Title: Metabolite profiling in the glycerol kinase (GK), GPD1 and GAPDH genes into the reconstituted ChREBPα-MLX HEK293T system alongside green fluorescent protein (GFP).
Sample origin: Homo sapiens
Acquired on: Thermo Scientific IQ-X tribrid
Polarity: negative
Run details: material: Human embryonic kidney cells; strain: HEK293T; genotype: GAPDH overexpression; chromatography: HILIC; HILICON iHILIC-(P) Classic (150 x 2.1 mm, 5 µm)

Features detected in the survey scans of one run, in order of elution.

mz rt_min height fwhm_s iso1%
166.054 12.22 3.4e4 300 -
220.887 12.22 2.6e4 39 -
129.019 12.22 1.4e4 7 -
94.993 12.25 1.2e5 47 -
224.165 12.25 1.8e4 37 -
95.980 12.28 5.3e4 51 -
116.900 12.28 1.4e4 13 -
102.020 12.30 8.1e4 21 4
178.843 12.30 1.8e4 183 -
116.928 12.33 9.9e4 47 -
208.934 12.33 6.1e4 47 -
126.031 12.33 5.3e4 16 -
210.931 12.33 2.7e4 14 -
485.198 12.33 1.5e4 14 19
286.912 12.33 1.4e4 39 -
272.883 12.36 5.3e4 8 -
111.009 12.38 1.7e5 6 -
265.148 12.38 8.6e4 61 12
276.847 12.38 6.7e4 11 -
195.906 12.38 5.2e4 10 8
158.925 12.38 4.5e4 11 -
129.019 12.38 2.0e4 35 -
173.009 12.38 2.0e4 6 -
314.803 12.38 1.8e4 11 -
192.911 12.38 1.8e4 10 -
298.829 12.38 1.7e4 11 -
103.999 12.38 1.6e4 56 -
196.903 12.38 1.4e4 10 -
240.896 12.38 1.3e4 8 -
260.873 12.41 2.9e4 11 -
235.953 12.41 1.5e4 13 -
96.977 12.46 3.4e4 58 -
170.997 12.46 2.6e4 103 -
116.900 12.46 1.4e4 80 -
308.186 12.52 1.7e4 54 21
239.140 12.54 2.2e4 176 -
169.098 12.57 6.8e4 21 10
319.063 12.57 4.6e4 16 -
309.170 12.57 1.7e4 51 23
293.176 12.57 1.4e4 128 28
145.101 12.60 6.2e4 14 8
145.103 12.60 4.9e4 11 11
329.159 12.60 3.3e4 17 14
224.165 12.60 2.7e4 136 19
145.107 12.60 1.4e4 14 -
146.095 12.62 2.4e4 13 -
327.181 12.62 1.5e4 51 -
313.185 12.65 6.7e4 14 13
237.124 12.65 5.4e4 129 -
258.171 12.65 1.7e4 22 -
185.090 12.65 1.6e4 14 -
154.062 12.65 1.4e4 43 -
102.019 12.67 7.9e4 8 -
135.030 12.67 1.3e4 51 -
181.072 12.73 2.1e4 362 -
105.019 12.73 1.7e4 254 -
112.985 12.75 1.4e5 22 -
208.934 12.81 2.6e4 16 -
180.840 12.81 1.6e4 184 -
272.883 12.81 1.4e4 18 -
356.813 12.81 1.3e4 10 -
194.906 12.83 1.1e5 55 -
318.858 12.83 8.2e4 10 -
158.925 12.83 4.2e4 10 -
176.843 12.83 2.9e4 186 -
195.906 12.83 1.7e4 55 -
102.019 12.86 8.5e4 18 -
126.031 12.86 5.6e4 30 -
144.030 12.86 1.5e4 289 -
100.985 12.94 4.7e4 179 -
195.086 12.97 2.4e4 14 -
131.082 12.99 1.8e5 14 5
211.060 12.99 4.7e4 14 -
156.078 12.99 1.5e4 14 -
95.980 13.05 5.4e4 27 -
212.075 13.13 2.2e4 290 -
112.985 13.29 1.4e5 94 -
98.967 13.29 1.1e5 119 -
187.120 13.29 3.1e4 11 -
96.977 13.29 3.0e4 31 -
250.947 13.29 1.4e4 115 -
172.970 13.31 1.7e4 122 -
283.264 13.37 2.2e4 256 -
126.031 13.40 6.1e4 67 -
99.009 13.45 1.4e4 10 -
129.019 13.45 1.4e4 23 -
101.061 13.48 2.2e4 256 -
94.983 13.48 2.1e4 88 -
95.980 13.50 5.4e4 15 -
398.824 13.50 2.6e4 10 -
119.976 13.53 1.8e4 10 -
120.972 13.56 2.0e4 181 -
94.983 13.59 2.6e4 142 -
157.123 13.64 1.4e4 286 -
112.999 13.67 1.7e4 257 -
102.020 13.72 8.1e4 24 -
85.999 13.78 1.4e4 26 -
100.040 13.88 3.9e4 20 -
129.019 13.88 1.5e4 28 -
102.020 13.94 7.9e4 26 -
94.993 13.99 1.8e5 142 -
93.034 14.02 2.9e4 256 -
95.980 14.08 4.7e4 52 -
236.861 14.08 2.4e4 96 -
154.915 14.10 1.3e4 123 -
82.030 14.13 4.5e4 256 -
123.045 14.16 2.2e4 281 -
123.056 14.16 1.9e4 254 -
129.019 14.16 1.3e4 13 -
101.024 14.18 1.3e5 144 -
100.040 14.21 4.1e4 13 -
91.040 14.21 2.8e4 258 -
91.022 14.24 2.0e4 258 -
75.009 14.27 4.4e4 186 -
96.977 14.27 2.8e4 59 -
114.020 14.35 2.9e4 192 -
89.027 14.37 7.3e4 28 -
106.041 14.40 3.7e4 69 -
92.025 14.40 1.3e4 95 -
109.041 14.43 6.0e4 83 -
140.046 14.43 1.8e4 256 -
126.031 14.46 5.7e4 8 -
91.030 14.46 4.0e4 258 7
85.004 14.48 4.5e4 165 -
124.040 14.48 3.9e4 259 -
148.040 14.48 2.6e4 200 17
198.905 14.48 1.6e4 120 -
96.009 14.51 6.8e4 256 -
270.812 14.51 5.9e4 104 -
86.025 14.51 3.9e4 128 -
99.009 14.51 1.6e4 52 -
276.853 14.51 1.3e4 95 -
134.047 14.54 1.9e5 139 -
126.905 14.54 1.3e5 104 -
102.020 14.54 7.6e4 15 -
111.020 14.54 6.7e4 188 -
127.015 14.54 4.0e4 258 -
76.988 14.54 3.2e4 26 -
125.035 14.54 2.7e4 109 -
97.041 14.54 2.7e4 186 -
94.030 14.54 2.6e4 254 -
295.807 14.54 1.8e4 59 -
137.035 14.54 1.7e4 119 -
83.025 14.57 5.1e4 52 -
135.045 14.57 3.2e4 259 10
122.025 14.57 3.1e4 254 8
113.036 14.57 2.8e4 184 -
110.036 14.57 1.7e4 117 -
136.051 14.57 1.4e4 54 -
98.025 14.59 2.1e5 186 -
80.965 14.59 9.8e4 243 -
160.949 14.59 6.4e4 127 -
72.970 14.59 3.9e4 181 -
95.025 14.59 3.6e4 130 -
220.887 14.59 3.4e4 99 -
72.009 14.59 1.3e4 184 -
107.025 14.59 1.3e4 47 -
99.020 14.62 2.7e4 112 -
118.958 14.62 2.0e4 181 -
260.879 14.62 1.8e4 15 -
95.986 14.62 1.7e4 122 -
122.036 14.62 1.6e4 47 -
100.004 14.65 2.0e4 127 -
326.851 14.65 1.6e4 7 -
134.985 14.70 1.5e4 11 -
74.962 14.73 2.3e4 8 -
200.957 14.73 1.3e4 11 -
129.017 14.76 5.0e4 14 -
122.963 14.84 1.6e4 14 -
188.931 14.84 1.6e4 15 -
162.954 14.86 2.3e4 25 -
171.960 14.89 1.9e5 23 -
164.978 14.89 1.8e5 25 -
96.988 14.89 1.5e5 14 -
652.788 14.89 1.3e5 15 28
416.899 14.89 1.3e5 17 7
147.963 14.89 1.3e5 25 -
930.689 14.89 1.2e5 11 11
401.369 14.89 6.3e4 14 -
211.953 14.89 5.5e4 21 -
256.927 14.89 5.0e4 22 -
190.955 14.89 4.9e4 22 -
908.704 14.89 4.5e4 12 -
199.955 14.89 4.3e4 23 -
526.828 14.89 4.2e4 12 -
180.926 14.89 4.0e4 19 -
202.952 14.89 4.0e4 20 -
441.863 14.89 3.9e4 17 -
138.999 14.89 3.4e4 25 -
666.280 14.89 3.4e4 12 73
789.403 14.89 3.4e4 9 -
213.971 14.89 3.1e4 25 -
196.956 14.89 2.9e4 23 -
838.056 14.89 2.9e4 9 -
286.891 14.89 2.6e4 16 -
80.012 14.89 2.6e4 8 -
229.966 14.89 2.5e4 23 -
706.779 14.89 2.5e4 12 -
246.898 14.89 2.4e4 16 -
243.920 14.89 2.3e4 21 -
150.962 14.89 2.0e4 26 -
950.684 14.89 1.7e4 11 -
246.981 14.89 1.7e4 18 -
845.223 14.89 1.6e4 9 60
400.837 14.89 1.6e4 17 -
726.777 14.89 1.6e4 11 -
376.884 14.89 1.5e4 14 -
286.974 14.89 1.5e4 17 -
145.983 14.89 1.4e4 22 -
297.914 14.89 1.4e4 17 -
203.987 14.89 1.3e4 12 -
352.863 14.89 1.3e4 11 -
685.774 14.91 1.8e5 12 11
253.927 14.91 1.7e5 22 -
559.814 14.91 1.7e5 12 9
227.948 14.91 1.6e5 22 8
738.757 14.91 1.4e5 12 11
771.743 14.91 1.0e5 12 26
791.739 14.91 1.0e5 12 15
272.922 14.91 8.9e4 20 -
758.753 14.91 7.8e4 14 33
844.721 14.91 6.3e4 11 15
877.706 14.91 4.4e4 12 -
505.848 14.91 4.2e4 17 -
683.439 14.91 4.1e4 9 -
588.835 14.91 4.1e4 15 -
897.703 14.91 4.0e4 11 15
864.717 14.91 3.9e4 12 36
802.737 14.91 3.8e4 11 -
269.958 14.91 3.8e4 23 -
754.082 14.91 3.7e4 9 -
673.794 14.91 2.8e4 11 -
571.820 14.91 2.6e4 15 -
739.259 14.91 2.5e4 12 63
767.413 14.91 2.4e4 11 79
335.930 14.91 2.3e4 18 -
567.830 14.91 2.3e4 12 -
560.316 14.91 2.2e4 12 68
375.922 14.91 2.2e4 18 -
860.046 14.91 2.2e4 9 -
792.241 14.91 2.1e4 11 69
252.943 14.91 2.0e4 18 -
442.864 14.91 2.0e4 17 -
873.378 14.91 1.8e4 9 -
825.226 14.91 1.5e4 11 -
696.770 14.91 1.5e4 9 -
840.755 14.91 1.4e4 12 -
441.894 14.91 1.4e4 15 -
812.743 14.91 1.4e4 9 -
683.774 14.91 1.3e4 9 -
694.799 14.91 1.3e4 11 -
665.778 14.94 2.0e5 12 12
359.891 14.94 2.0e5 18 6
632.792 14.94 1.9e5 12 11
399.884 14.94 1.3e5 17 -
579.810 14.94 1.1e5 12 9
206.950 14.94 8.5e4 18 -
465.855 14.94 7.7e4 17 -
522.863 14.94 6.2e4 17 -
453.850 14.94 5.8e4 12 -
312.914 14.94 4.5e4 12 -
484.850 14.94 4.1e4 17 -
613.298 14.94 3.4e4 12 -
719.262 14.94 3.2e4 11 88
732.091 14.94 3.1e4 9 -
686.276 14.94 2.8e4 12 73
302.920 14.94 2.6e4 18 -
620.812 14.94 2.3e4 12 -
295.405 14.94 2.2e4 15 -
628.828 14.94 2.2e4 14 -
555.824 14.94 2.1e4 14 -
772.244 14.94 1.8e4 11 148
698.271 14.94 1.7e4 9 -
645.289 14.94 1.7e4 9 -
355.901 14.94 1.6e4 12 -
286.925 14.94 1.6e4 18 -
318.915 14.94 1.5e4 18 -
611.812 14.94 1.5e4 15 -
751.253 14.94 1.5e4 11 -
718.268 14.94 1.4e4 11 -
402.884 14.94 1.3e4 15 -
376.907 14.97 1.7e5 18 7
314.900 14.97 8.8e4 15 -
482.871 14.97 8.4e4 17 -
348.387 14.97 7.9e4 14 66
368.384 14.97 7.2e4 14 62
480.853 14.97 6.0e4 17 -
408.884 14.97 3.4e4 14 -
489.853 14.97 3.3e4 17 -
449.861 14.97 2.9e4 15 -
296.919 14.97 2.8e4 18 -
633.294 14.97 2.7e4 11 -
362.891 14.97 2.5e4 18 -
356.904 14.97 2.0e4 17 -
843.380 14.97 1.9e4 6 -
830.050 14.97 1.9e4 9 -
688.764 14.97 1.9e4 6 -
808.059 14.97 1.8e4 9 -
468.855 14.97 1.7e4 15 -
334.872 14.97 1.6e4 17 -
580.312 14.97 1.5e4 11 66
737.416 14.97 1.5e4 9 -
389.876 14.97 1.5e4 14 -
388.888 14.97 1.3e4 12 -
865.372 14.97 1.3e4 6 -
277.925 14.99 1.7e5 20 -
620.783 14.99 1.2e5 11 14
673.765 14.99 1.2e5 9 19
693.761 14.99 1.0e5 9 22
237.932 14.99 1.0e5 20 -
726.747 14.99 9.4e4 9 16
640.779 14.99 9.3e4 9 24
343.896 14.99 9.3e4 18 -
746.744 14.99 8.8e4 8 17
779.729 14.99 6.4e4 9 -
799.725 14.99 5.5e4 9 21
182.989 14.99 4.5e4 21 -
832.711 14.99 4.3e4 8 -
177.947 14.99 3.9e4 20 -
852.708 14.99 3.8e4 8 -
244.963 14.99 3.5e4 20 -
885.694 14.99 3.2e4 6 -
230.927 14.99 2.9e4 22 -
283.911 14.99 2.8e4 15 -
305.920 14.99 2.6e4 18 -
270.929 14.99 2.4e4 18 -
335.398 14.99 2.2e4 12 -
946.662 14.99 2.1e4 11 -
794.729 14.99 2.0e4 8 -
905.689 14.99 2.0e4 8 -
228.942 14.99 2.0e4 22 -
759.407 14.99 2.0e4 6 -
724.085 14.99 1.8e4 8 -
674.267 14.99 1.8e4 8 119
727.249 14.99 1.8e4 8 84
662.774 14.99 1.7e4 12 -
621.285 14.99 1.7e4 8 106
694.263 14.99 1.6e4 9 -
294.919 14.99 1.6e4 15 -
191.950 14.99 1.5e4 20 -
575.817 14.99 1.4e4 6 -
714.765 14.99 1.4e4 6 -
641.281 14.99 1.4e4 11 -
294.923 14.99 1.3e4 18 -
383.889 14.99 1.3e4 14 -
400.899 14.99 1.3e4 14 -
747.246 14.99 1.3e4 8 116
840.698 15.02 1.5e5 9 11
567.801 15.02 8.4e4 8 14
701.748 15.02 6.6e4 8 -
587.797 15.02 6.4e4 11 -
754.730 15.02 5.0e4 8 24
787.716 15.02 4.5e4 8 -
461.837 15.02 4.0e4 9 -
774.726 15.02 3.4e4 9 -
807.712 15.02 3.4e4 6 -
356.374 15.02 3.2e4 11 -
376.371 15.02 2.5e4 11 -
860.695 15.02 2.4e4 6 -
670.761 15.02 2.4e4 8 -
880.690 15.02 2.2e4 8 -
661.785 15.02 1.9e4 9 -
893.681 15.02 1.8e4 6 -
319.935 15.02 1.8e4 18 -
562.798 15.04 1.9e5 11 -
734.734 15.04 1.4e5 8 19
342.883 15.04 1.0e5 14 -
681.752 15.04 7.9e4 8 -
648.766 15.04 7.1e4 8 26
668.762 15.04 5.6e4 11 -
595.784 15.04 5.4e4 8 -
575.788 15.04 4.7e4 9 -
409.357 15.04 3.5e4 9 -
795.703 15.04 3.3e4 6 -
815.699 15.04 2.5e4 6 -
465.834 15.04 2.4e4 11 -
500.824 15.04 2.3e4 11 -
496.826 15.04 1.4e4 8 -
383.856 15.07 1.3e5 9 18
750.708 15.07 9.6e4 8 -
856.672 15.07 9.0e4 9 -
415.858 15.07 7.3e4 9 -
636.757 15.07 7.1e4 8 -
603.770 15.07 6.1e4 8 -
656.753 15.07 5.9e4 8 -
689.739 15.07 5.7e4 8 -
709.735 15.07 5.6e4 8 -
432.873 15.07 5.5e4 12 -
742.721 15.07 4.7e4 8 -
469.824 15.07 4.7e4 8 -
583.775 15.07 4.6e4 8 -
498.845 15.07 4.2e4 11 -
762.718 15.07 3.9e4 8 -
717.722 15.07 3.4e4 8 -
538.837 15.07 3.1e4 11 -
521.822 15.07 2.8e4 11 -
770.705 15.07 2.7e4 6 -
803.690 15.07 2.5e4 6 -
790.700 15.07 2.4e4 6 -
554.811 15.07 2.4e4 12 -
